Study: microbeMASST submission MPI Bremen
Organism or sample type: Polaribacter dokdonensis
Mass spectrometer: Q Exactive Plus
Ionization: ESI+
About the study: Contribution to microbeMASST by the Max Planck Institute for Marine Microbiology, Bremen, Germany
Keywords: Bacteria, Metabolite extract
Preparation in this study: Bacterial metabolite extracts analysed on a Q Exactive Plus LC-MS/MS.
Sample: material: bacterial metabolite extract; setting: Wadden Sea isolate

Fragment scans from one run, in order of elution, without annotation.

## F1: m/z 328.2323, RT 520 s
{"productMz": [67.884, 89.060, 98.984, 133.085, 174.991, 223.994, 283.175], "h": [73, 430, 1000, 243, 57, 41, 78]}

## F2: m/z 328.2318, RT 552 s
{"productMz": [89.060, 90.063, 98.984, 133.085, 134.089, 174.992, 283.173], "h": [538, 161, 1000, 312, 100, 56, 59]}

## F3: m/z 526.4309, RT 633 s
{"productMz": [74.097, 336.226, 435.332, 453.283, 453.342], "h": [217, 53, 474, 44, 1000]}

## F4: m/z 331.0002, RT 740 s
{"productMz": [98.984, 176.989], "h": [1000, 75]}

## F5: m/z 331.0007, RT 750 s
{"productMz": [66.970, 98.985, 174.992, 176.989], "h": [55, 1000, 60, 101]}

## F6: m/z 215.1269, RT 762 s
{"productMz": [67.896, 107.085, 109.101, 123.116, 133.101, 151.111, 161.095, 169.121, 179.106, 197.116, 215.126], "h": [24, 34, 107, 28, 563, 438, 103, 23, 112, 77, 1000]}

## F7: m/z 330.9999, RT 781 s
{"productMz": [98.984, 176.989], "h": [1000, 101]}

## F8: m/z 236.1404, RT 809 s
{"productMz": [96.021, 123.116, 136.052, 142.122, 236.140], "h": [108, 91, 792, 877, 1000]}

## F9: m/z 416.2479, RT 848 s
{"productMz": [74.097, 99.941, 103.021, 121.031, 139.041, 149.916, 154.127, 165.057, 241.054, 251.166, 259.066, 371.190], "h": [234, 42, 54, 438, 521, 41, 42, 74, 67, 176, 242, 1000]}

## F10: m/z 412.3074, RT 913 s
{"productMz": [74.097, 227.094, 339.218], "h": [1000, 176, 193]}

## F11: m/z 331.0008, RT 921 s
{"productMz": [98.984, 176.989], "h": [1000, 107]}

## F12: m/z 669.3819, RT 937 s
{"productMz": [199.094, 271.151, 387.233, 431.259, 480.233, 481.242, 669.383], "h": [43, 53, 110, 1000, 244, 744, 670]}

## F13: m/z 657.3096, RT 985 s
{"productMz": [211.130, 259.096, 260.104, 261.113, 263.038, 299.163, 331.154, 348.138, 379.121, 380.128, 381.136, 419.188, 451.178, 468.164, 469.171, 500.154, 501.161, 657.309], "h": [114, 112, 248, 514, 145, 102, 1000, 107, 145, 339, 825, 531, 440, 130, 256, 109, 249, 393]}

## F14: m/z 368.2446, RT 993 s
{"productMz": [124.006, 154.016, 250.253, 332.224, 350.234, 368.245], "h": [320, 58, 215, 1000, 833, 50]}

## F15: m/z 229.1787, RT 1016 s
{"productMz": [57.034, 57.070, 69.070, 81.070, 83.086, 85.065, 95.086, 97.101, 107.085, 109.101, 111.116, 119.085, 121.101, 123.116, 165.163, 175.147, 183.174, 229.177], "h": [901, 91, 301, 290, 383, 123, 729, 365, 94, 1000, 112, 123, 390, 210, 433, 580, 108, 718]}

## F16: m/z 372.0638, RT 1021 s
{"productMz": [98.984, 132.039, 174.992, 250.999], "h": [1000, 43, 628, 208]}

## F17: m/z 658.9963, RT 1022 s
{"productMz": [98.984, 174.992, 176.989, 252.997], "h": [1000, 239, 230, 51]}

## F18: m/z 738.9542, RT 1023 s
{"productMz": [208.883, 210.881, 212.938, 212.982, 230.905, 230.949, 232.947, 248.915, 248.959, 250.912, 266.925, 268.922, 270.979, 272.977, 288.991, 306.956, 324.966, 326.963], "h": [317, 90, 326, 102, 90, 659, 100, 1000, 331, 467, 742, 343, 719, 121, 625, 300, 362, 114]}

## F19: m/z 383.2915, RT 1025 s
{"productMz": [66.885, 109.101, 124.006, 134.927, 142.174, 320.224, 338.232, 346.268, 368.439], "h": [270, 82, 102, 49, 52, 1000, 423, 57, 56]}

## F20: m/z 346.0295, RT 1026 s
{"productMz": [67.000, 77.015, 91.054, 98.984, 117.081, 153.921, 166.955, 224.855, 254.248, 264.887, 275.904, 327.103], "h": [1000, 447, 284, 277, 168, 193, 453, 277, 790, 213, 243, 227]}

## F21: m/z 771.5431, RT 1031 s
{"productMz": [184.073, 376.258, 377.261, 378.264, 379.267, 395.232, 395.733, 396.232, 404.738], "h": [103, 397, 1000, 985, 368, 328, 554, 342, 102]}

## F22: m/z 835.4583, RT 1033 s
{"productMz": [414.204, 432.215, 455.230, 460.211], "h": [1000, 764, 102, 90]}

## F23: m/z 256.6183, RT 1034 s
{"productMz": [57.070, 216.093, 224.099, 225.099, 236.105, 245.111], "h": [1000, 54, 135, 382, 638, 129]}

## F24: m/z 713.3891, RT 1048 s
{"productMz": [271.151, 387.234, 435.201, 436.208, 437.217, 507.258, 556.233, 557.239, 713.391], "h": [70, 1000, 207, 477, 852, 648, 247, 305, 224]}

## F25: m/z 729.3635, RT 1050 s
{"productMz": [199.072, 227.104, 271.130, 301.274, 355.246, 359.181, 403.208, 451.175, 452.182, 453.189, 471.408, 507.704, 508.337, 523.233, 572.205, 573.213, 599.259, 729.359], "h": [42, 60, 52, 44, 42, 80, 922, 263, 635, 1000, 47, 43, 45, 617, 306, 360, 44, 91]}

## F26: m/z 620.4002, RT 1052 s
{"productMz": [66.935, 83.086, 89.060, 95.086, 124.006, 184.072, 189.112, 227.127, 334.239, 352.250, 397.220, 415.229, 584.469, 602.475], "h": [192, 41, 132, 41, 268, 65, 69, 125, 1000, 468, 131, 53, 59, 57]}

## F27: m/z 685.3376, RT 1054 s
{"productMz": [74.915, 204.920, 227.104, 287.124, 315.156, 359.182, 407.150, 408.157, 409.165, 479.207, 528.179, 529.190, 644.419, 685.338], "h": [46, 51, 88, 60, 69, 992, 376, 718, 1000, 883, 372, 502, 293, 198]}

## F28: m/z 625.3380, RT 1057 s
{"productMz": [111.042, 145.060, 183.099, 255.155, 299.181, 304.131, 305.138, 347.148, 348.156, 349.164, 419.206, 468.180, 469.189, 625.339], "h": [68, 78, 85, 87, 612, 88, 97, 196, 470, 934, 1000, 291, 500, 405]}

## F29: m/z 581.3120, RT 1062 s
{"productMz": [183.098, 211.130, 227.124, 255.155, 261.112, 303.123, 304.130, 305.138, 349.146, 375.180, 424.155, 425.163, 581.312], "h": [44, 63, 47, 471, 44, 252, 503, 984, 145, 1000, 319, 479, 459]}

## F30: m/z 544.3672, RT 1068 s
{"productMz": [74.097, 121.032, 205.124, 217.160, 221.120, 240.868, 277.181, 359.156, 471.279], "h": [1000, 151, 40, 60, 72, 43, 41, 46, 510]}

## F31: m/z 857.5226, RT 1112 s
{"productMz": [67.063, 607.359, 651.390, 700.364, 701.372, 857.522], "h": [58, 79, 1000, 297, 657, 327]}

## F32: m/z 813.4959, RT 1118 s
{"productMz": [271.150, 563.337, 607.363, 656.338, 657.346, 813.499], "h": [54, 85, 1000, 350, 644, 308]}

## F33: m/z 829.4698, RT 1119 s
{"productMz": [66.907, 287.123, 331.148, 579.309, 595.302, 623.337, 672.312, 673.317, 829.462], "h": [173, 45, 61, 164, 47, 1000, 453, 677, 230]}

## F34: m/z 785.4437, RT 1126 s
{"productMz": [184.073, 185.077, 579.312, 590.547, 591.555, 628.286, 629.294, 785.448], "h": [1000, 147, 755, 40, 188, 273, 479, 194]}

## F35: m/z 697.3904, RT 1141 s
{"productMz": [447.233, 491.259, 540.232, 541.242, 697.395], "h": [87, 1000, 382, 680, 343]}

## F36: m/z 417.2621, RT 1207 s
{"productMz": [211.130, 260.104, 261.112, 417.263], "h": [215, 226, 678, 1000]}

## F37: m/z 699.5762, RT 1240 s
{"productMz": [66.981, 280.262, 318.314, 556.542, 574.551], "h": [120, 171, 540, 1000, 232]}

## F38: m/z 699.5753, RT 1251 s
{"productMz": [81.070, 280.262, 318.314, 556.543, 574.550], "h": [76, 215, 482, 1000, 200]}

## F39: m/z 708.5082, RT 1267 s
{"productMz": [89.060, 129.102, 133.085, 394.351, 439.201, 495.264, 551.326, 607.389], "h": [129, 169, 92, 64, 139, 1000, 804, 255]}

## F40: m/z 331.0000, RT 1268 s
{"productMz": [98.984, 174.992, 176.988], "h": [1000, 53, 102]}

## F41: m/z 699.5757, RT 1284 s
{"productMz": [67.894, 81.070, 280.261, 318.314, 556.543, 574.552], "h": [41, 41, 143, 424, 1000, 199]}

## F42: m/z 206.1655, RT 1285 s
{"productMz": [57.070, 149.023, 150.026, 191.142, 206.166], "h": [67, 405, 779, 1000, 84]}

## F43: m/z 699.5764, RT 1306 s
{"productMz": [67.953, 280.262, 318.314, 556.543, 574.551], "h": [41, 244, 597, 1000, 267]}

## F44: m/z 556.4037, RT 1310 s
{"productMz": [74.097, 121.031, 139.042, 217.161, 251.166, 277.181, 318.314, 371.191, 483.316], "h": [1000, 116, 186, 244, 45, 58, 56, 114, 440]}

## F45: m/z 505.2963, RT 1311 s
{"productMz": [67.055, 103.039, 121.028, 192.995, 299.162, 348.138, 349.145, 505.295], "h": [31, 88, 41, 78, 644, 299, 750, 1000]}

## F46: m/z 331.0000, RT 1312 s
{"productMz": [98.984, 174.991, 176.988], "h": [1000, 48, 104]}

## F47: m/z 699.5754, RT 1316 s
{"productMz": [95.085, 280.262, 318.314, 556.542, 574.551], "h": [90, 207, 487, 1000, 198]}

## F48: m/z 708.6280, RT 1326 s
{"productMz": [84.081, 115.086, 129.102, 411.357, 412.360, 439.203, 495.264, 551.326, 607.388, 708.627], "h": [52, 43, 219, 50, 62, 126, 1000, 762, 223, 60]}

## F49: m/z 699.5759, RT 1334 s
{"productMz": [83.086, 280.263, 318.314, 556.543, 574.554], "h": [51, 215, 525, 1000, 210]}

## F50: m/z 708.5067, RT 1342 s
{"productMz": [84.080, 129.102, 394.349, 411.356, 412.359, 439.201, 495.264, 551.326, 607.389], "h": [50, 247, 42, 59, 77, 111, 1000, 785, 252]}

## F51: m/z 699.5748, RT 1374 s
{"productMz": [69.070, 74.097, 81.070, 123.117, 280.261, 318.314, 527.940, 556.542, 574.552, 699.576], "h": [42, 63, 44, 42, 247, 610, 41, 1000, 214, 67]}

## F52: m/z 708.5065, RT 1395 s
{"productMz": [84.081, 115.086, 129.102, 130.105, 394.349, 411.357, 412.359, 439.201, 495.264, 551.326, 607.388], "h": [65, 50, 289, 47, 43, 78, 90, 111, 1000, 787, 239]}

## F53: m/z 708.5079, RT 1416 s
{"productMz": [84.081, 115.086, 129.102, 130.105, 394.349, 411.357, 412.359, 439.202, 495.264, 551.327, 607.388], "h": [65, 46, 283, 42, 45, 73, 80, 117, 1000, 806, 275]}

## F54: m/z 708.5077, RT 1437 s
{"productMz": [84.081, 115.086, 129.102, 130.105, 411.356, 412.360, 439.201, 495.264, 551.327, 607.389], "h": [65, 42, 245, 40, 62, 83, 106, 1000, 762, 253]}

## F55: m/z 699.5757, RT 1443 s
{"productMz": [74.097, 280.262, 318.314, 556.544, 574.553], "h": [110, 178, 534, 1000, 178]}

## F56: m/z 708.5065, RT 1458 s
{"productMz": [84.081, 115.087, 129.102, 394.349, 411.356, 412.360, 439.202, 495.264, 551.326, 607.388], "h": [51, 40, 241, 42, 63, 78, 109, 1000, 787, 259]}

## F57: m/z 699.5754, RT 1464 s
{"productMz": [74.097, 83.086, 95.086, 109.101, 120.966, 164.008, 184.073, 280.262, 318.313, 556.544, 574.550], "h": [106, 43, 42, 45, 45, 58, 43, 202, 461, 1000, 214]}

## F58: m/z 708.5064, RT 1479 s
{"productMz": [84.081, 129.102, 411.356, 412.359, 439.201, 495.264, 551.326, 607.388], "h": [51, 228, 52, 82, 119, 1000, 779, 253]}

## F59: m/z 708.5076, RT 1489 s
{"productMz": [84.081, 129.102, 411.356, 412.359, 439.202, 495.264, 551.326, 607.388], "h": [42, 196, 49, 65, 116, 1000, 783, 268]}

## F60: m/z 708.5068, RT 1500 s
{"productMz": [84.081, 129.102, 411.356, 412.360, 439.202, 495.264, 551.326, 607.388], "h": [46, 174, 44, 61, 104, 1000, 812, 244]}
